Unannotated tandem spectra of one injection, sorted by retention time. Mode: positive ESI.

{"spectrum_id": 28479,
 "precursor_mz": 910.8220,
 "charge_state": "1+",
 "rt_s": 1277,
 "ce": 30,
 "mz": [111.8918, 245.9795, 546.5693, 591.5709, 625.5228],
 "i": [0.34, 0.36, 0.28, 0.42, 1.00]}

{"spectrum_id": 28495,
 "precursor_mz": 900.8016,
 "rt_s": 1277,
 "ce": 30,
 "mz": [95.0856, 97.1008, 109.1014, 121.1008, 125.8750, 135.1167, 142.8824, 218.9893, 561.5484, 587.4942, 601.5262, 603.5402, 604.5378, 617.5479, 618.5597, 635.6596, 900.8120],
 "i": [0.46, 0.52, 0.75, 0.41, 0.27, 0.33, 0.27, 0.26, 0.32, 0.47, 0.34, 0.56, 0.43, 0.52, 0.76, 0.34, 1.00]}

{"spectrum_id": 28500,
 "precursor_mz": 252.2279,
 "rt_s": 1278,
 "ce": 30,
 "mz": [88.0879, 88.1121, 102.1275, 229.2110],
 "i": [0.03, 0.12, 1.00, 0.03]}

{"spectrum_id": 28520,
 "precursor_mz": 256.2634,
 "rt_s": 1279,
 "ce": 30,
 "mz": [194.0083, 217.1535, 256.2633],
 "i": [0.13, 0.09, 1.00]}

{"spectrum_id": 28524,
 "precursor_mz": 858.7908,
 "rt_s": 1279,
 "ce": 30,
 "mz": [90.6056, 91.9442, 96.3081, 108.2919, 345.1187, 389.5482],
 "i": [0.89, 1.00, 0.87, 0.91, 0.96, 0.96]}

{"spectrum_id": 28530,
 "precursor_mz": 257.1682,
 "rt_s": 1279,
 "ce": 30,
 "mz": [92.8690, 105.0701, 202.2316, 257.1680],
 "i": [0.10, 0.10, 0.10, 1.00]}

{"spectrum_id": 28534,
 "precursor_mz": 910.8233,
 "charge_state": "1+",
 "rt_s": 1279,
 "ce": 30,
 "mz": [128.8502, 153.0040, 268.0901, 339.7356, 658.8210],
 "i": [0.89, 1.00, 0.73, 0.94, 0.91]}

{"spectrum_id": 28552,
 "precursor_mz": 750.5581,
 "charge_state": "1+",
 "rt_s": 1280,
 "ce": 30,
 "mz": [84.8538, 88.1120, 93.5123, 127.6334, 209.8493],
 "i": [0.03, 1.00, 0.03, 0.03, 0.03]}

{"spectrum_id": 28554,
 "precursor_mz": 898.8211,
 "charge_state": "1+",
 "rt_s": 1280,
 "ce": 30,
 "mz": [95.0853, 97.1005, 109.1008, 119.0860, 121.1005, 163.0033, 577.5605, 599.5018, 603.5410, 613.5193, 623.5471],
 "i": [1.00, 0.49, 0.80, 0.47, 0.65, 0.47, 0.91, 0.49, 0.82, 0.81, 0.48]}

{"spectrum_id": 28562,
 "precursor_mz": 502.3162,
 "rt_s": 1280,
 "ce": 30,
 "mz": [88.1120, 102.1282, 103.0080, 358.3326],
 "i": [1.00, 0.13, 0.11, 0.11]}

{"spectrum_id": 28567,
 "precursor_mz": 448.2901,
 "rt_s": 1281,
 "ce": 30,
 "mz": [88.1121, 102.1275, 152.0843, 188.0085, 191.9369, 303.2446],
 "i": [1.00, 0.59, 0.38, 0.42, 0.36, 0.37]}

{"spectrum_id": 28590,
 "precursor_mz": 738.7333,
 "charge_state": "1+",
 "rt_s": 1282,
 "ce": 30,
 "mz": [77.9107, 126.5533, 206.7009, 234.2594],
 "i": [0.89, 0.98, 0.98, 1.00]}

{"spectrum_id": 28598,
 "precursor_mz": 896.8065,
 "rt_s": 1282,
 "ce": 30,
 "mz": [392.0785, 559.1619, 595.5481],
 "i": [0.77, 0.89, 1.00]}

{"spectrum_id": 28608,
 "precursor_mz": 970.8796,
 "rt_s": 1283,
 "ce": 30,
 "mz": [102.1275, 164.6914, 454.7281],
 "i": [1.00, 0.59, 0.58]}

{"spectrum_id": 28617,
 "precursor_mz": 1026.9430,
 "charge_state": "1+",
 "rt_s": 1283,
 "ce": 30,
 "mz": [114.0816, 393.7440, 576.4955, 948.4186],
 "i": [0.83, 0.92, 0.99, 1.00]}

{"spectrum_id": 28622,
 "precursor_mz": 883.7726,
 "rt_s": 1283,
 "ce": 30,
 "mz": [99.6604, 143.8133, 172.1105, 488.6126, 883.7719],
 "i": [0.08, 0.08, 0.09, 0.08, 1.00]}

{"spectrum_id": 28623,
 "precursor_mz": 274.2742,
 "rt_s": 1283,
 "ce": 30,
 "mz": [67.1931, 72.5580, 102.7190, 240.7070, 274.2734],
 "i": [0.16, 0.19, 0.19, 0.17, 1.00]}

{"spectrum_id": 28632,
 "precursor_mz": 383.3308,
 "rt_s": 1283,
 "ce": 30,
 "mz": [50.3270, 54.3893, 61.5492, 68.5942, 88.1117, 125.5949, 347.7049, 383.3316],
 "i": [0.18, 0.15, 0.19, 0.16, 0.20, 0.16, 0.15, 1.00]}

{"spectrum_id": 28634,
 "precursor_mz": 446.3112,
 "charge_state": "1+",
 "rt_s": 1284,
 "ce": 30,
 "mz": [53.9052, 88.1119, 100.8655, 102.1277, 118.0592],
 "i": [0.34, 1.00, 0.39, 0.78, 0.33]}

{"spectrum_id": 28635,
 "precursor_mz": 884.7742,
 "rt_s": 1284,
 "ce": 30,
 "mz": [395.1535, 884.7706],
 "i": [0.17, 1.00]}

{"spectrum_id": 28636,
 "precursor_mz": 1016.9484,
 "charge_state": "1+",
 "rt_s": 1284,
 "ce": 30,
 "mz": [110.4080, 869.9363],
 "i": [1.00, 0.84]}

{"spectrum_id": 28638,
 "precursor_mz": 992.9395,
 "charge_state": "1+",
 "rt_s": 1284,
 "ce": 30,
 "mz": [235.1293, 388.1218, 389.3072, 511.4375, 621.9697, 975.7468],
 "i": [0.70, 0.72, 0.72, 0.82, 0.74, 1.00]}

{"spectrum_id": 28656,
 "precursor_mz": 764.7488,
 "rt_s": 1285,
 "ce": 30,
 "mz": [97.1008, 102.1275, 103.1311, 111.1167, 385.1431, 385.1983, 687.7074],
 "i": [0.03, 1.00, 0.03, 0.02, 0.02, 0.02, 0.03]}

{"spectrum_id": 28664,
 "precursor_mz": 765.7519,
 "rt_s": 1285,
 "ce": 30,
 "mz": [90.0256, 102.1275, 103.1310, 111.1165],
 "i": [0.05, 1.00, 0.13, 0.05]}

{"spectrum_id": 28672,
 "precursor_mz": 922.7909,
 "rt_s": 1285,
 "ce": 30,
 "mz": [97.1008, 109.1015, 476.1183, 605.5455, 606.5562, 607.5566, 608.5637, 619.5530, 620.5647, 621.5754, 622.5742, 634.5710, 922.7828],
 "i": [0.53, 0.56, 0.30, 0.45, 0.56, 1.00, 0.95, 0.65, 0.63, 0.91, 0.90, 0.36, 0.58]}

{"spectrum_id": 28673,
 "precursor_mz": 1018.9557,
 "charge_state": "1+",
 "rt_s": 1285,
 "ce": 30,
 "mz": [133.0421, 196.9615, 221.8203, 346.7967, 723.5526],
 "i": [0.92, 0.86, 1.00, 0.90, 0.97]}

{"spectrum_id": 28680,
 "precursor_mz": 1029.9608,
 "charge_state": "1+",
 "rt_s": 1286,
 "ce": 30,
 "mz": [214.2750, 410.5958, 482.5414, 536.1992, 806.7278],
 "i": [0.96, 1.00, 0.94, 0.98, 0.98]}

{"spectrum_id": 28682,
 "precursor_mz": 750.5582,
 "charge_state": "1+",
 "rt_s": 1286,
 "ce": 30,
 "mz": [88.1119, 124.9675, 141.3238, 157.2686],
 "i": [1.00, 0.03, 0.03, 0.03]}

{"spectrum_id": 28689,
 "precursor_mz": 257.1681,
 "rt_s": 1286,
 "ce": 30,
 "mz": [169.1428, 175.0901, 182.1698, 257.1674],
 "i": [0.10, 0.15, 0.12, 1.00]}

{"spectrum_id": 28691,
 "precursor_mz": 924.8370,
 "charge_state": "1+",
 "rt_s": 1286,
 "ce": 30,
 "mz": [122.9372, 268.2953, 288.8517, 342.9727, 425.2640, 639.5397, 834.9687],
 "i": [0.33, 0.43, 0.41, 0.39, 0.40, 1.00, 0.44]}

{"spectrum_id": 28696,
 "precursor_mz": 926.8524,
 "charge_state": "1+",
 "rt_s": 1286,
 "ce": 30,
 "mz": [136.6356, 149.3930, 409.5696, 509.3786],
 "i": [0.91, 0.88, 1.00, 0.90]}

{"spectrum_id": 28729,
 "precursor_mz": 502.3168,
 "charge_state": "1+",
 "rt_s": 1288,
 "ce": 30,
 "mz": [88.1117, 102.1278, 158.9154, 161.0064],
 "i": [1.00, 0.21, 0.10, 0.10]}

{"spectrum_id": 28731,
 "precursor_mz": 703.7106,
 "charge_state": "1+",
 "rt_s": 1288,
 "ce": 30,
 "mz": [89.0597, 133.0861, 194.8742, 358.2919, 696.4020],
 "i": [0.87, 1.00, 0.34, 0.29, 0.34]}

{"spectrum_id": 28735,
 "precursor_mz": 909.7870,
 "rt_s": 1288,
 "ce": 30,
 "mz": [95.0854, 109.1010, 139.9798, 437.8111, 564.5107, 592.5400, 593.5371, 608.5729, 609.5735, 617.3179, 620.5720, 621.5720, 622.5753, 649.5976, 909.7936],
 "i": [0.68, 0.33, 0.30, 0.28, 0.35, 0.32, 0.43, 0.37, 0.54, 0.33, 0.39, 0.62, 0.41, 0.39, 1.00]}

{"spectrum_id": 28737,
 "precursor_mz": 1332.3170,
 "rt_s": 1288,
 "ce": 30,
 "mz": [147.1171, 161.1333, 179.1812, 179.9717, 203.1797, 256.7939, 257.2258, 335.7846, 369.3517, 591.2024, 1232.5424],
 "i": [0.11, 0.13, 0.05, 0.04, 0.05, 0.04, 0.05, 0.04, 1.00, 0.04, 0.04]}

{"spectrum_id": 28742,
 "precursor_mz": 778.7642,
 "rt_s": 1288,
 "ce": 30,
 "mz": [110.8975, 116.1431, 184.0759, 342.1666, 347.2812, 543.4678, 778.7610],
 "i": [0.30, 1.00, 0.28, 0.30, 0.34, 0.30, 0.38]}

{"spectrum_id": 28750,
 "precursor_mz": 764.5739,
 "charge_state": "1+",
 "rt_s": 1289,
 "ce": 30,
 "mz": [102.1275, 144.6788, 402.4685],
 "i": [1.00, 0.02, 0.02]}

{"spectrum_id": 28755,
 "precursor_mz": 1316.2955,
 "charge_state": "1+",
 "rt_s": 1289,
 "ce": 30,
 "mz": [369.3508, 374.7896, 516.6985],
 "i": [1.00, 0.41, 0.48]}

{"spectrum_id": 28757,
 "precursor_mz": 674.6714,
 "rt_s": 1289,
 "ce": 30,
 "mz": [172.1720, 369.3500, 431.0410, 632.3777],
 "i": [0.22, 1.00, 0.20, 0.20]}

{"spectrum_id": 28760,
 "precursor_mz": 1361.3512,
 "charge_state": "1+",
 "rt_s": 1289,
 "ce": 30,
 "mz": [142.8440, 775.6934, 1045.4993, 1154.0071],
 "i": [0.78, 0.92, 1.00, 0.93]}

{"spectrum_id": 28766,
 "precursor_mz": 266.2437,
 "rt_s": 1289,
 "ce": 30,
 "mz": [51.9832, 102.1274, 111.9989, 187.8013],
 "i": [0.04, 1.00, 0.04, 0.04]}

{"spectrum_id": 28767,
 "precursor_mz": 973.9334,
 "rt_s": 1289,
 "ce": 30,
 "mz": [102.1276, 133.6842, 148.5730, 391.1842],
 "i": [1.00, 0.15, 0.12, 0.13]}

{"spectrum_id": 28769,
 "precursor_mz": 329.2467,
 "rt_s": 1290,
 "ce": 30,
 "mz": [62.7457, 78.5054, 88.1118, 102.1278, 117.3847, 144.3206, 230.9624],
 "i": [0.21, 0.23, 0.40, 1.00, 0.21, 0.21, 0.21]}

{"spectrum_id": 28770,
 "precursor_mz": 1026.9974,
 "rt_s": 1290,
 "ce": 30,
 "mz": [135.1852, 161.1342, 482.0974, 695.7802],
 "i": [1.00, 0.96, 0.91, 0.91]}

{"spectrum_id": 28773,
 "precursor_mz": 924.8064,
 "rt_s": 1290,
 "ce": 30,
 "mz": [98.6337, 100.8084, 101.5821, 136.6952, 683.4695, 924.8036],
 "i": [0.07, 0.06, 0.06, 0.06, 0.08, 1.00]}

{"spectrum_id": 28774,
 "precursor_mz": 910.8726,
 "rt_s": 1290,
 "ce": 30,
 "mz": [95.0854, 109.1011, 114.0087, 182.1069, 317.1509, 608.5658, 609.5706, 624.5930],
 "i": [0.31, 0.42, 0.39, 0.32, 0.31, 1.00, 0.54, 0.43]}

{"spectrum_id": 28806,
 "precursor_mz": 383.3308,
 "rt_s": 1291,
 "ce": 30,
 "mz": [53.5167, 53.7446, 55.0648, 95.0432, 348.6418, 383.3307],
 "i": [0.15, 0.12, 0.13, 0.14, 0.14, 1.00]}

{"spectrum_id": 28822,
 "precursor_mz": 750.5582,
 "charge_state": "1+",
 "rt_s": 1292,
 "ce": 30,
 "mz": [88.1119, 107.9626, 157.1385, 297.7666, 319.2296, 549.6353],
 "i": [1.00, 0.02, 0.02, 0.02, 0.02, 0.02]}

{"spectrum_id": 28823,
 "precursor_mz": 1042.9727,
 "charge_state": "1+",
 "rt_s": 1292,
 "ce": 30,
 "mz": [126.2997, 178.3061, 307.8678],
 "i": [0.96, 1.00, 0.94]}

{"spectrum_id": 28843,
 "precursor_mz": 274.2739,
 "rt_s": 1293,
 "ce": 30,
 "mz": [54.5474, 56.8669, 66.1931, 163.6807, 203.1147, 257.1349, 274.2734],
 "i": [0.12, 0.14, 0.12, 0.12, 0.13, 0.12, 1.00]}

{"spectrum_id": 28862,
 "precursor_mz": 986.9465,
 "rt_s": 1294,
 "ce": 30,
 "mz": [121.1010, 141.8881, 431.1620, 662.6146, 817.9362, 924.5541],
 "i": [0.61, 0.59, 0.64, 1.00, 0.61, 0.59]}

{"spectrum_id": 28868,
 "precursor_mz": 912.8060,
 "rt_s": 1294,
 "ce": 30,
 "mz": [99.5305, 222.8716, 325.4297, 539.9734, 912.8096],
 "i": [0.11, 0.12, 0.12, 0.13, 1.00]}

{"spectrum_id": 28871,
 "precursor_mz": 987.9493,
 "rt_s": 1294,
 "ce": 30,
 "mz": [297.9206, 299.2334, 620.4108, 679.9787, 861.4028],
 "i": [0.89, 0.80, 0.87, 1.00, 0.82]}

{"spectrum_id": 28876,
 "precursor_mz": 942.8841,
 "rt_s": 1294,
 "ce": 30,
 "mz": [108.2417, 111.1335, 176.0347, 247.8952],
 "i": [0.85, 0.91, 1.00, 0.94]}

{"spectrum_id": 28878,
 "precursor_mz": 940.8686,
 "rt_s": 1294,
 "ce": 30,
 "mz": [100.8795, 145.9464, 230.2542, 283.2209, 354.3854, 444.9244, 486.0388, 488.3742, 489.1555, 504.2891, 577.6274, 597.7689, 704.1609, 830.5425, 841.1731, 858.6599, 876.6807, 907.2585],
 "i": [0.79, 0.82, 0.83, 0.90, 0.87, 0.83, 1.00, 0.87, 0.82, 0.86, 0.87, 0.82, 0.81, 0.79, 0.86, 0.94, 0.81, 0.79]}

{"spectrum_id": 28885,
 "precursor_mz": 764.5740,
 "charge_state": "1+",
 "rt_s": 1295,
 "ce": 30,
 "mz": [80.1662, 88.6283, 102.1276, 292.8533],
 "i": [0.02, 0.02, 1.00, 0.02]}

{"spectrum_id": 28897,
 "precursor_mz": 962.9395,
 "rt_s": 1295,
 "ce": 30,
 "mz": [102.1278, 385.2473, 440.3740, 662.6227, 663.6268, 681.9567, 715.8096, 810.7732],
 "i": [1.00, 0.26, 0.27, 0.33, 0.36, 0.24, 0.29, 0.29]}

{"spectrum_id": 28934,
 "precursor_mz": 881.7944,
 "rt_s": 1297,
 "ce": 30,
 "mz": [114.0922, 130.8695, 488.4902, 579.5348, 580.5367, 607.5724, 608.5685, 881.7850],
 "i": [0.09, 0.11, 0.11, 0.29, 0.58, 0.11, 0.29, 1.00]}

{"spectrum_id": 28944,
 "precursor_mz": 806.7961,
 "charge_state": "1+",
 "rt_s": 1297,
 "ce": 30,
 "mz": [179.2294, 221.1889, 271.9303, 283.2695, 311.2940],
 "i": [0.84, 0.77, 0.85, 0.73, 1.00]}

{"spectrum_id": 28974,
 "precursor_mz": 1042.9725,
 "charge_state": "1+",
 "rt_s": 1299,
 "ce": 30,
 "mz": [109.0440, 238.2048, 260.0154, 380.4701, 788.0558, 993.2961],
 "i": [0.70, 1.00, 0.80, 0.73, 0.77, 0.73]}

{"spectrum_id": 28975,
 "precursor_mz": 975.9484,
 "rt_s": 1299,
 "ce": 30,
 "mz": [102.1277, 190.0015, 258.1817, 286.1982, 592.5351, 616.5355, 617.5445, 618.5523, 631.5908, 660.6017, 661.6104, 662.6165, 676.6294, 677.6328, 791.0585],
 "i": [1.00, 0.24, 0.26, 0.25, 0.27, 0.41, 0.47, 0.30, 0.25, 0.31, 0.71, 0.54, 0.54, 0.29, 0.31]}

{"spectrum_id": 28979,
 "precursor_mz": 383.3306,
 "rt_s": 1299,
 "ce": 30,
 "mz": [88.1116, 95.0853, 96.8655, 102.1282, 383.3282],
 "i": [0.15, 0.14, 0.13, 0.16, 1.00]}

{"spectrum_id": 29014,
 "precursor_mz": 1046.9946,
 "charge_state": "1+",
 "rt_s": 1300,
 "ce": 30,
 "mz": [178.7178, 290.9945, 309.5807, 948.7667],
 "i": [0.72, 0.77, 0.79, 1.00]}

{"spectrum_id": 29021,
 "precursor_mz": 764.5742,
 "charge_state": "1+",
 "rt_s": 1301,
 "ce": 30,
 "mz": [102.1275, 109.1091, 199.6124, 249.6973, 495.3108],
 "i": [1.00, 0.03, 0.02, 0.02, 0.02]}

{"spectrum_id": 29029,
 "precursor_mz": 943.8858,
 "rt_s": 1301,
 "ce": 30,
 "mz": [122.1112, 140.0516, 144.0652, 193.0786, 209.1407, 321.8275, 401.0615, 529.5055, 534.1714, 631.5715, 632.5760, 660.5994, 719.3824, 757.2053, 757.9820, 801.8759, 842.1226, 878.9349],
 "i": [0.73, 0.75, 0.74, 0.77, 0.79, 0.78, 0.80, 0.89, 0.84, 0.83, 0.83, 0.75, 0.75, 0.79, 0.80, 1.00, 0.75, 0.75]}

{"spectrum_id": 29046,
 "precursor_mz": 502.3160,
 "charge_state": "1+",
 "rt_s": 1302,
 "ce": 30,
 "mz": [67.0224, 88.1118, 102.1277, 281.1045],
 "i": [0.13, 1.00, 0.18, 0.14]}

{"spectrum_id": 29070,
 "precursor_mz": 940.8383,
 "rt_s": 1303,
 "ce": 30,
 "mz": [102.5214, 109.2175, 940.8379],
 "i": [0.09, 0.09, 1.00]}

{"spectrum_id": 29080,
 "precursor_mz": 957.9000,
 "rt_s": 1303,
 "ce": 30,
 "mz": [125.4593, 191.8824],
 "i": [1.00, 0.75]}

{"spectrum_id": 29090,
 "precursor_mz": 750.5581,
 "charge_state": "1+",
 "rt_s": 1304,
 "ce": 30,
 "mz": [88.1119, 93.8531, 199.2954, 293.5251, 408.6617, 689.7609],
 "i": [1.00, 0.02, 0.02, 0.02, 0.02, 0.03]}

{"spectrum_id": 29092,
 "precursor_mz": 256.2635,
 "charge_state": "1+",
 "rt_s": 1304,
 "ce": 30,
 "mz": [156.8239, 256.2629],
 "i": [0.07, 1.00]}

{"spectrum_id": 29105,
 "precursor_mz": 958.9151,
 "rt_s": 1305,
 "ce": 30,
 "mz": [108.9534, 129.9374, 130.0224, 132.0650, 140.8602, 149.0232, 202.1967, 230.1801, 313.9171, 342.2169, 348.3307, 474.5401, 491.6709, 554.7834, 573.3139, 837.6675, 875.9684, 953.7325],
 "i": [0.83, 0.93, 0.77, 0.84, 0.78, 0.81, 0.91, 0.78, 0.81, 0.82, 0.85, 0.79, 0.86, 0.87, 0.77, 0.93, 0.79, 1.00]}

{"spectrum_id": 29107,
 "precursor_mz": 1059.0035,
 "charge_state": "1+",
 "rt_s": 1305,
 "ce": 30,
 "mz": [144.1710, 279.8181, 321.3287, 327.1709, 596.1168, 633.0798],
 "i": [0.82, 1.00, 0.84, 0.89, 0.92, 0.92]}

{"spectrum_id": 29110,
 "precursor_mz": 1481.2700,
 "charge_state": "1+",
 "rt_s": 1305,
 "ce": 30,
 "mz": [199.1867, 355.1487, 537.3369, 575.4989, 589.5154],
 "i": [0.42, 0.49, 0.48, 1.00, 0.63]}

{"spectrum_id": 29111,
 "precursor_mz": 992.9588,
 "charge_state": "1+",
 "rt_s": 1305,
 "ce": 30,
 "mz": [111.0606, 164.2018, 173.1183, 244.7778, 253.2243, 267.1598, 596.0706, 801.9485],
 "i": [0.83, 0.87, 0.81, 0.85, 1.00, 0.73, 0.80, 0.85]}

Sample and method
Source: Caenorhabditis elegans
MS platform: Thermo Orbitrap ID-X Tribrid
Method: positive mode lipidomics, C18
Genotype: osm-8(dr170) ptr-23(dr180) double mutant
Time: day 1 adult
Medium: NGM plates with OP50, 51 mM NaCl
Material: whole worms (day 1 adults)
Run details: sample source: C.Elegans tissue
Project: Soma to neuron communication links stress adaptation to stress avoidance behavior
